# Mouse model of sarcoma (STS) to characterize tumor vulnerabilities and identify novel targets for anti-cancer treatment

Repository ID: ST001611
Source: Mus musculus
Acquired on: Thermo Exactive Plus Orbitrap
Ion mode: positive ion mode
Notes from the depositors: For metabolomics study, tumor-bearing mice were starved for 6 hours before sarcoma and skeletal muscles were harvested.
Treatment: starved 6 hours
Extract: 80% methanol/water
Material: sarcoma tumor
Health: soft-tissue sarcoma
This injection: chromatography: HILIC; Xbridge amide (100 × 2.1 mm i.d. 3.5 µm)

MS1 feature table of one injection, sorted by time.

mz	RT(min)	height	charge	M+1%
364.191	1.90	3.1e5	-	-
599.391	1.90	2.7e5	1	35
244.191	1.90	2.5e5	-	-
119.064	1.90	2.2e5	-	-
570.283	1.90	1.5e5	-	-
370.295	1.90	1.5e5	-	-
533.326	1.90	1.2e5	-	-
434.781	1.90	1.1e5	-	-
396.311	1.90	1.1e5	-	-
359.249	1.90	1.0e5	-	-
368.280	1.90	1.0e5	-	-
442.290	1.90	1.0e5	-	-
597.334	1.90	9.5e4	-	-
526.315	1.90	9.1e4	-	-
302.918	1.90	5.9e4	-	-
343.295	1.90	5.7e4	-	-
600.576	1.90	5.3e4	-	-
128.107	1.92	9.8e4	-	-
323.110	1.92	9.8e4	-	-
166.087	1.92	7.5e4	-	-
72.081	1.92	6.4e4	-	-
148.040	1.92	4.1e4	-	-
194.082	1.94	2.9e5	-	-
124.087	1.94	2.2e5	-	-
172.133	1.94	1.9e5	-	-
161.075	1.94	1.7e5	-	-
181.029	1.94	1.6e5	-	-
222.113	1.94	1.6e5	-	-
274.274	1.94	1.4e5	-	-
224.038	1.94	1.2e5	-	-
156.984	1.94	1.2e5	-	-
152.048	1.94	1.1e5	-	-
82.537	1.94	1.0e5	-	-
245.132	1.94	9.8e4	-	-
131.118	1.94	8.9e4	-	-
325.322	1.94	8.6e4	-	-
212.165	1.94	8.6e4	-	-
191.082	1.94	8.0e4	-	-
215.166	1.94	7.8e4	-	-
125.071	1.94	7.6e4	-	-
316.249	1.94	7.6e4	-	-
257.168	1.94	7.2e4	-	-
122.081	1.94	6.9e4	-	-
155.107	1.94	6.6e4	-	-
82.014	1.94	6.4e4	-	-
132.984	1.94	6.4e4	-	-
325.223	1.94	6.0e4	-	-
175.119	1.94	5.4e4	-	-
107.049	1.94	5.3e4	-	-
97.991	1.94	5.2e4	-	-
198.053	1.94	5.2e4	-	-
260.186	1.94	5.0e4	-	-
123.040	1.94	5.0e4	-	-
328.234	1.94	5.0e4	-	-
198.149	1.94	4.9e4	-	-
158.165	1.94	4.3e4	-	-
104.071	1.94	4.2e4	-	-
154.045	1.94	3.7e4	-	-
158.013	1.96	3.2e5	-	-
115.958	1.96	2.5e5	-	-
116.986	1.96	1.8e5	-	-
165.114	1.96	1.1e5	-	-
151.123	1.96	6.6e4	-	-
82.998	1.96	6.2e4	-	-
76.039	1.96	3.9e4	-	-
188.023	1.98	1.0e5	-	-
74.931	1.98	6.4e4	-	-
101.008	1.98	6.3e4	-	-
172.046	1.98	6.1e4	-	-
178.123	1.98	4.9e4	-	-
117.991	1.98	4.2e4	-	-
130.086	1.98	3.9e4	-	-
136.062	2.00	3.7e5	-	-
345.348	2.00	2.2e5	-	-
561.536	2.00	2.1e5	1	37
382.311	2.00	1.5e5	-	-
195.062	2.00	1.2e5	-	-
170.013	2.00	1.0e5	-	-
154.035	2.00	6.4e4	-	-
164.043	2.00	6.3e4	-	-
111.067	2.00	5.8e4	-	-
74.060	2.00	5.4e4	-	-
212.201	2.00	5.4e4	-	-
288.218	2.00	4.5e4	-	-
304.262	2.02	4.3e5	1	18
327.337	2.02	3.4e5	-	-
537.536	2.02	3.2e5	1	43
520.369	2.02	1.9e5	1	48
581.562	2.02	1.5e5	1	45
599.573	2.02	1.4e5	-	-
75.071	2.02	8.3e4	-	-
283.263	2.02	7.4e4	-	-
70.569	2.02	7.0e4	-	-
84.045	2.02	6.9e4	-	-
371.102	2.02	6.0e4	-	-
226.217	2.02	4.5e4	-	-
279.171	2.02	3.4e4	-	-
218.096	2.02	3.1e4	-	-
245.143	2.02	2.7e4	-	-
116.107	2.02	2.6e4	-	-
398.306	2.04	3.0e5	1	30
544.369	2.04	2.2e5	1	43
441.788	2.04	2.0e5	-	-
334.275	2.04	1.9e5	1	25
270.280	2.04	1.9e5	1	23
247.242	2.04	1.3e5	1	21
315.309	2.04	6.9e4	-	-
347.278	2.04	3.1e4	-	-
265.253	2.06	4.5e5	1	21
282.263	2.06	2.0e5	-	-
282.296	2.06	1.5e5	-	-
528.338	2.06	8.4e4	-	-
282.259	2.06	7.3e4	-	-
282.305	2.06	5.4e4	-	-
300.318	2.06	5.1e4	-	-
356.221	2.06	4.7e4	-	-
134.064	2.06	3.8e4	-	-
239.237	2.08	5.2e4	-	-
314.306	2.10	3.7e5	-	-
313.274	2.10	3.0e5	1	21
117.102	2.10	2.6e5	-	-
357.300	2.10	2.0e5	1	27
181.026	2.10	1.6e5	-	-
348.311	2.10	1.5e5	1	23
96.044	2.10	8.9e4	-	-
106.065	2.10	8.8e4	-	-
240.072	2.10	8.3e4	-	-
132.102	2.10	8.0e4	-	-
146.118	2.10	7.7e4	-	-
388.255	2.10	6.3e4	-	-
329.005	2.10	6.3e4	-	-
341.317	2.10	4.5e4	-	-
432.280	2.10	3.5e4	-	-
334.310	2.10	3.2e4	-	-
344.228	2.12	1.5e5	-	-
159.113	2.12	1.4e5	-	-
296.295	2.12	1.1e5	-	-
72.045	2.12	8.9e4	-	-
215.139	2.12	7.1e4	-	-
144.121	2.12	6.9e4	-	-
374.326	2.12	6.4e4	-	-
160.133	2.12	5.5e4	-	-
201.135	2.12	5.3e4	-	-
103.087	2.12	4.5e4	-	-
264.673	2.12	4.0e4	-	-
89.060	2.12	2.6e4	-	-
145.097	2.14	9.2e4	-	-
201.123	2.14	4.5e4	-	-
253.165	2.14	4.4e4	-	-
239.149	2.16	4.3e5	1	14
283.176	2.16	1.8e5	1	16
195.123	2.16	1.8e5	-	-
176.038	2.16	1.7e5	-	-
627.604	2.16	1.3e5	1	47
190.054	2.16	7.8e4	-	-
116.071	2.16	7.6e4	-	-
202.108	2.16	6.2e4	-	-
243.145	2.16	4.0e4	-	-
86.060	2.16	4.0e4	-	-
509.229	2.16	3.8e4	-	-
176.071	2.16	3.4e4	-	-
242.100	2.16	3.4e4	-	-
283.150	2.16	3.3e4	-	-
136.076	2.16	2.8e4	-	-
236.092	2.16	2.7e4	-	-
189.040	2.16	2.6e4	-	-
234.134	2.16	2.6e4	-	-
185.129	2.16	2.5e4	-	-
243.134	2.16	2.5e4	-	-
170.118	2.16	2.4e4	-	-
328.342	2.18	4.9e5	1	19
373.379	2.18	4.7e5	1	23
328.295	2.18	1.9e5	-	-
609.593	2.18	1.8e5	1	39
375.311	2.18	1.7e5	-	-
485.359	2.18	1.3e5	1	31
256.176	2.18	8.3e4	-	-
560.401	2.18	7.6e4	1	45
371.327	2.18	6.7e4	-	-
328.283	2.18	6.7e4	-	-
677.458	2.18	5.9e4	-	-
653.620	2.18	5.9e4	-	-
90.055	2.18	4.5e4	-	-
540.474	2.18	4.4e4	-	-
521.336	2.18	3.5e4	-	-
498.464	2.18	3.2e4	-	-
539.385	2.20	9.3e4	1	45
327.201	2.20	3.4e4	-	-
301.206	2.20	3.4e4	-	-
774.660	2.20	3.0e4	-	-
85.100	2.20	3.0e4	-	-
133.086	2.20	2.8e4	-	-
211.997	2.20	2.5e4	-	-
243.183	2.22	2.9e5	2	29
311.295	2.22	1.3e5	-	-
677.617	2.22	8.6e4	1	49
426.337	2.22	5.0e4	-	-
82.330	2.22	4.6e4	-	-
261.131	2.22	3.5e4	-	-
184.097	2.22	2.6e4	-	-
82.205	2.22	2.6e4	-	-
121.040	2.24	1.6e5	-	-
450.369	2.24	1.6e5	-	-
82.079	2.24	1.6e5	-	-
227.176	2.24	1.5e5	-	-
329.345	2.24	1.1e5	-	-
131.082	2.24	7.9e4	-	-
151.097	2.24	5.2e4	-	-
329.298	2.24	3.7e4	-	-
79.041	2.24	2.9e4	-	-
334.253	2.24	2.9e4	-	-
328.305	2.25	4.3e5	-	-
124.053	2.25	1.5e5	-	-
611.609	2.25	1.4e5	1	48
689.655	2.25	5.3e4	-	-
296.145	2.25	3.1e4	-	-
566.570	2.25	3.0e4	-	-
415.390	2.25	2.9e4	-	-
425.374	2.27	4.2e5	1	26
591.583	2.27	6.9e4	-	-
637.625	2.29	1.4e5	1	54
369.348	2.29	1.3e5	1	29
123.050	2.29	1.1e5	-	-
355.369	2.29	8.0e4	-	-
567.583	2.29	4.9e4	-	-
351.735	2.29	4.2e4	-	-
294.862	2.29	3.1e4	-	-
432.359	2.29	3.0e4	-	-
324.328	2.29	2.5e4	-	-
71.073	2.29	2.1e4	-	-
336.326	2.31	2.3e5	1	25
496.379	2.31	1.9e5	1	36
139.050	2.31	1.7e5	-	-
628.195	2.31	1.4e5	1	54
593.599	2.31	1.2e5	1	41
619.614	2.31	1.0e5	1	46
293.284	2.31	7.3e4	-	-
369.300	2.31	6.0e4	-	-
435.168	2.31	4.8e4	-	-
151.006	2.31	4.6e4	-	-
223.064	2.31	2.8e4	-	-
447.301	2.31	2.7e4	-	-
270.197	2.31	2.6e4	-	-
371.102	2.31	2.5e4	-	-
77.576	2.31	2.3e4	-	-
298.311	2.33	2.2e5	1	18
342.337	2.33	1.5e5	1	21
433.379	2.33	8.6e4	-	-
267.269	2.33	7.4e4	-	-
693.490	2.33	4.9e4	1	43
150.977	2.33	4.7e4	-	-
318.222	2.33	4.4e4	-	-
104.992	2.33	4.2e4	-	-
374.305	2.33	4.1e4	-	-
150.027	2.33	3.8e4	-	-
343.321	2.33	3.6e4	-	-
182.191	2.33	2.5e4	-	-
341.305	2.36	3.5e5	1	23
362.306	2.36	2.7e5	1	28
292.193	2.36	2.7e5	-	-
389.254	2.36	1.9e5	3	80
292.444	2.36	1.7e5	-	-
183.186	2.36	7.8e4	-	-
351.233	2.36	7.7e4	-	-
237.137	2.36	5.6e4	-	-
381.298	2.36	5.5e4	-	-
332.293	2.36	5.3e4	-	-
399.359	2.36	5.3e4	-	-
449.324	2.36	2.8e4	-	-
665.656	2.36	2.7e4	-	-
235.142	2.36	2.2e4	-	-
86.097	2.38	5.3e5	1	5
96.922	2.38	5.1e5	-	-
104.107	2.38	4.4e5	-	-
193.132	2.38	4.1e5	-	-
403.342	2.38	3.7e5	1	23
155.154	2.38	3.6e5	1	10
376.342	2.38	3.5e5	1	25
375.215	2.38	3.3e5	-	-
359.241	2.38	3.3e5	1	20
80.948	2.38	2.9e5	-	-
74.071	2.38	2.4e5	-	-
221.163	2.38	2.2e5	-	-
170.072	2.38	1.7e5	-	-
185.115	2.38	1.5e5	-	-
98.919	2.38	1.4e5	-	-
414.215	2.38	1.3e5	-	-
82.945	2.38	1.1e5	-	-
215.126	2.38	1.0e5	-	-
263.685	2.38	1.0e5	-	-
135.003	2.38	1.0e5	-	-
285.204	2.38	1.0e5	-	-
256.851	2.38	9.8e4	-	-
158.097	2.38	9.6e4	-	-
366.277	2.38	9.3e4	-	-
385.332	2.38	8.4e4	-	-
473.251	2.38	8.0e4	-	-
272.688	2.38	7.4e4	-	-
157.084	2.38	7.3e4	-	-
209.105	2.38	7.2e4	-	-
257.136	2.38	6.6e4	-	-
329.230	2.38	6.4e4	-	-
301.178	2.38	6.1e4	-	-
273.168	2.38	5.5e4	-	-
304.228	2.38	4.9e4	-	-
221.020	2.38	4.8e4	-	-
173.079	2.38	4.6e4	-	-
197.165	2.38	4.6e4	-	-
279.094	2.38	4.4e4	-	-
345.204	2.38	4.3e4	-	-
397.272	2.38	4.2e4	-	-
271.188	2.38	3.8e4	-	-
250.215	2.38	3.8e4	-	-
315.178	2.38	3.4e4	-	-
243.121	2.38	3.2e4	-	-
348.266	2.38	3.1e4	-	-
343.210	2.38	3.0e4	-	-
484.378	2.38	2.9e4	-	-
294.222	2.38	2.8e4	-	-
338.051	2.40	4.1e5	-	-
340.048	2.40	3.5e5	-	-
126.022	2.40	2.2e5	-	-
336.054	2.40	2.1e5	-	-
198.043	2.40	1.8e5	-	-
179.041	2.40	1.7e5	-	-
177.044	2.40	1.6e5	-	-
386.342	2.40	1.5e5	1	33
342.044	2.40	1.3e5	-	-
393.051	2.40	8.9e4	-	-
283.050	2.40	7.0e4	-	-
320.237	2.40	6.0e4	-	-
395.048	2.40	5.6e4	-	-
181.038	2.40	5.3e4	-	-
168.033	2.40	4.5e4	-	-
94.065	2.40	4.3e4	-	-
500.396	2.40	3.9e4	-	-
551.063	2.40	3.4e4	-	-
344.042	2.40	3.3e4	-	-
128.046	2.40	2.3e4	-	-
713.068	2.42	4.0e5	1	14
711.071	2.42	3.4e5	-	-
446.054	2.42	2.1e5	-	-
583.378	2.42	2.1e5	2	65
717.061	2.42	2.0e5	-	-
444.057	2.42	1.8e5	-	-
709.073	2.42	1.8e5	1	14
719.059	2.42	7.7e4	-	-
697.366	2.42	6.4e4	-	-
450.048	2.42	6.0e4	-	-
533.351	2.42	3.6e4	-	-
165.091	2.42	3.2e4	-	-
781.460	2.42	2.9e4	-	-
753.428	2.42	2.8e4	-	-
442.060	2.44	7.6e4	-	-
103.087	2.44	5.2e4	-	-
385.347	2.44	4.1e4	-	-
725.397	2.44	4.0e4	-	-
395.363	2.44	3.8e4	-	-
720.553	2.44	3.2e4	-	-
84.081	2.44	2.9e4	-	-
387.311	2.44	2.9e4	-	-
422.348	2.44	2.7e4	-	-
144.122	2.44	2.5e4	-	-
146.981	2.46	1.5e5	-	-
71.084	2.46	1.1e5	-	-
103.956	2.46	9.8e4	-	-
397.379	2.46	9.3e4	1	21
105.954	2.46	4.1e4	-	-
122.097	2.46	3.7e4	-	-
335.126	2.46	3.3e4	-	-
123.964	2.46	3.3e4	-	-
163.133	2.46	2.6e4	-	-
382.368	2.46	2.4e4	-	-
144.982	2.48	3.5e5	-	-
114.893	2.48	2.4e5	-	-
351.244	2.48	6.9e4	-	-
121.966	2.48	5.0e4	-	-
139.915	2.48	4.5e4	-	-
708.650	2.48	3.2e4	-	-
367.337	2.48	2.4e4	-	-
398.242	2.49	1.3e5	1	28
413.266	2.49	1.0e5	1	27
457.278	2.49	9.8e4	1	24
351.100	2.49	5.9e4	-	-
336.231	2.49	5.0e4	-	-
437.302	2.49	4.4e4	-	-
251.126	2.49	3.8e4	-	-
201.089	2.49	3.3e4	-	-
170.855	2.49	3.3e4	-	-
334.214	2.49	2.9e4	-	-
301.142	2.49	2.9e4	-	-
634.541	2.49	2.8e4	-	-
443.220	2.49	2.6e4	-	-
302.746	2.49	2.5e4	-	-
450.380	2.49	2.5e4	-	-
415.219	2.49	2.3e4	-	-
320.717	2.49	2.3e4	-	-
715.065	2.51	3.7e5	1	10
526.362	2.51	3.4e5	2	64
391.285	2.51	2.4e5	1	26
